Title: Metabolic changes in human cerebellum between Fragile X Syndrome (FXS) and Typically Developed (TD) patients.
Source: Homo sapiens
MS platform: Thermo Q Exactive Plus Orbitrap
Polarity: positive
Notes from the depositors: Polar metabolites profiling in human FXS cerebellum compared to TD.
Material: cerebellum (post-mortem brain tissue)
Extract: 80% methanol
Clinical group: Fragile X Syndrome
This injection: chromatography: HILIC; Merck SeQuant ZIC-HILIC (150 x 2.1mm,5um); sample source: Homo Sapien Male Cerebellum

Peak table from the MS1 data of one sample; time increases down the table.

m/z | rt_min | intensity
283.165 | 0.76 | 2.1e4
198.185 | 0.76 | 1.9e4
88.022 | 0.79 | 2.1e5
283.098 | 0.79 | 3.3e4
138.091 | 0.79 | 2.3e4
342.300 | 0.79 | 2.2e4
156.077 | 0.79 | 2.2e4
126.066 | 0.79 | 1.7e4
130.155 | 0.81 | 4.3e4
219.174 | 0.81 | 1.8e4
199.011 | 0.81 | 1.7e4
143.082 | 0.83 | 3.0e4
155.107 | 0.86 | 2.6e4
384.221 | 0.86 | 2.5e4
117.960 | 0.86 | 2.1e4
132.089 | 0.86 | 1.9e4
168.113 | 0.86 | 1.8e4
197.165 | 0.86 | 1.6e4
114.092 | 0.88 | 2.8e5
154.123 | 0.88 | 2.8e4
544.457 | 0.88 | 2.5e4
173.165 | 0.88 | 1.9e4
134.081 | 0.91 | 3.0e4
153.102 | 0.91 | 2.9e4
610.184 | 0.91 | 2.1e4
88.073 | 0.93 | 3.4e4
193.095 | 0.93 | 3.1e4
510.436 | 0.93 | 2.2e4
227.175 | 0.93 | 2.0e4
100.040 | 0.93 | 1.8e4
242.175 | 0.96 | 2.5e4
229.235 | 0.96 | 2.2e4
159.169 | 0.96 | 2.1e4
212.164 | 0.96 | 2.0e4
669.621 | 0.96 | 2.0e4
89.073 | 0.98 | 2.7e4
188.107 | 0.98 | 1.9e4
138.055 | 0.98 | 1.7e4
156.984 | 0.98 | 1.6e4
103.087 | 1.01 | 2.9e4
878.814 | 1.01 | 2.2e4
639.611 | 1.01 | 1.8e4
198.128 | 1.01 | 1.6e4
242.284 | 1.03 | 2.3e4
369.384 | 1.03 | 1.8e4
144.102 | 1.03 | 1.6e4
78.956 | 1.03 | 1.4e4
165.102 | 1.05 | 2.4e4
138.066 | 1.05 | 2.1e4
137.071 | 1.05 | 1.4e4
113.112 | 1.08 | 3.8e4
290.269 | 1.08 | 3.2e4
186.149 | 1.08 | 2.5e4
372.256 | 1.08 | 1.9e4
155.047 | 1.08 | 1.9e4
561.572 | 1.08 | 1.7e4
141.139 | 1.10 | 2.6e5
241.180 | 1.10 | 2.8e4
437.345 | 1.10 | 2.5e4
184.169 | 1.10 | 2.3e4
401.247 | 1.10 | 2.2e4
140.082 | 1.10 | 2.2e4
129.066 | 1.10 | 2.0e4
577.468 | 1.10 | 2.0e4
388.254 | 1.10 | 1.8e4
100.114 | 1.10 | 1.6e4
165.139 | 1.13 | 3.1e4
117.066 | 1.13 | 2.7e4
166.086 | 1.13 | 2.7e4
370.233 | 1.13 | 2.6e4
164.107 | 1.13 | 2.2e4
97.040 | 1.13 | 1.7e4
359.236 | 1.13 | 1.6e4
810.752 | 1.15 | 3.0e4
134.081 | 1.15 | 2.7e4
466.410 | 1.15 | 2.1e4
174.149 | 1.15 | 1.7e4
195.088 | 1.18 | 2.4e4
81.070 | 1.18 | 2.0e4
129.139 | 1.20 | 3.2e4
91.095 | 1.20 | 2.8e4
258.206 | 1.20 | 2.2e4
160.984 | 1.20 | 2.2e4
211.200 | 1.20 | 2.1e4
219.186 | 1.20 | 1.9e4
130.106 | 1.20 | 1.7e4
212.087 | 1.23 | 5.1e4
151.087 | 1.23 | 3.0e4
156.102 | 1.23 | 2.4e4
850.783 | 1.23 | 2.4e4
152.143 | 1.23 | 2.3e4
168.123 | 1.23 | 2.0e4
639.611 | 1.23 | 2.0e4
173.156 | 1.23 | 1.7e4
113.104 | 1.25 | 3.8e4
134.080 | 1.25 | 2.5e4
152.107 | 1.25 | 2.5e4
120.089 | 1.25 | 2.0e4
231.134 | 1.25 | 2.0e4
154.913 | 1.25 | 1.5e4
143.082 | 1.27 | 2.8e4
182.118 | 1.27 | 1.9e4
153.091 | 1.27 | 1.7e4
126.066 | 1.30 | 2.9e4
150.113 | 1.30 | 2.7e4
198.185 | 1.30 | 2.2e4
229.236 | 1.30 | 2.1e4
216.123 | 1.30 | 2.0e4
302.196 | 1.30 | 1.9e4
169.097 | 1.30 | 1.8e4
114.092 | 1.32 | 2.9e5
124.087 | 1.32 | 5.5e4
371.162 | 1.32 | 1.9e4
75.056 | 1.32 | 1.8e4
166.098 | 1.32 | 1.8e4
157.994 | 1.32 | 1.8e4
209.154 | 1.32 | 1.6e4
212.110 | 1.35 | 1.5e4
159.157 | 1.37 | 1.9e4
350.326 | 1.37 | 1.8e4
119.126 | 1.37 | 1.8e4
194.154 | 1.37 | 1.5e4
212.105 | 1.40 | 5.4e4
113.104 | 1.40 | 3.5e4
211.169 | 1.40 | 2.3e4
152.071 | 1.40 | 2.2e4
144.102 | 1.40 | 2.1e4
544.457 | 1.40 | 2.0e4
236.073 | 1.40 | 1.9e4
126.103 | 1.42 | 2.8e4
370.233 | 1.42 | 2.6e4
209.069 | 1.42 | 2.5e4
610.576 | 1.42 | 2.3e4
139.087 | 1.42 | 2.2e4
130.106 | 1.42 | 2.1e4
342.300 | 1.42 | 1.6e4
380.173 | 1.42 | 1.6e4
258.170 | 1.44 | 2.3e4
936.893 | 1.44 | 2.3e4
164.067 | 1.44 | 2.2e4
430.281 | 1.44 | 1.9e4
256.263 | 1.44 | 1.9e4
176.143 | 1.44 | 1.7e4
112.018 | 1.47 | 2.9e4
401.247 | 1.47 | 2.4e4
216.158 | 1.47 | 2.3e4
372.256 | 1.47 | 2.2e4
141.091 | 1.47 | 1.8e4
133.101 | 1.47 | 1.8e4
283.098 | 1.49 | 2.9e4
280.097 | 1.49 | 2.6e4
388.254 | 1.49 | 2.0e4
759.221 | 1.49 | 1.8e4
210.029 | 1.49 | 1.7e4
184.170 | 1.49 | 1.7e4
156.042 | 1.52 | 1.4e5
237.196 | 1.52 | 1.2e5
143.118 | 1.52 | 3.4e4
433.254 | 1.52 | 2.8e4
235.080 | 1.52 | 2.8e4
219.174 | 1.52 | 2.6e4
400.378 | 1.52 | 2.6e4
187.108 | 1.52 | 2.4e4
522.597 | 1.52 | 2.4e4
853.803 | 1.52 | 2.3e4
105.074 | 1.52 | 2.2e4
422.384 | 1.52 | 1.9e4
209.165 | 1.52 | 1.4e4
235.913 | 1.54 | 5.1e4
144.927 | 1.54 | 4.7e4
163.123 | 1.54 | 2.6e4
180.159 | 1.54 | 2.3e4
199.217 | 1.57 | 5.3e4
113.104 | 1.57 | 3.4e4
300.202 | 1.57 | 3.1e4
377.229 | 1.57 | 2.7e4
308.279 | 1.57 | 2.1e4
188.107 | 1.57 | 2.0e4
127.073 | 1.62 | 2.3e4
122.086 | 1.62 | 2.3e4
115.095 | 1.62 | 2.3e4
82.066 | 1.62 | 2.2e4
164.107 | 1.62 | 2.1e4
198.124 | 1.62 | 1.9e4
188.092 | 1.62 | 1.7e4
266.013 | 1.62 | 1.5e4
200.128 | 1.64 | 2.8e4
137.025 | 1.64 | 2.1e4
251.054 | 1.64 | 2.0e4
132.089 | 1.64 | 1.8e4
134.081 | 1.66 | 2.6e4
117.066 | 1.66 | 2.4e4
242.175 | 1.66 | 2.3e4
130.106 | 1.66 | 1.5e4
119.126 | 1.69 | 2.2e4
151.087 | 1.69 | 2.2e4
120.089 | 1.69 | 1.8e4
198.113 | 1.69 | 1.7e4
83.050 | 1.69 | 1.7e4
199.011 | 1.69 | 1.6e4
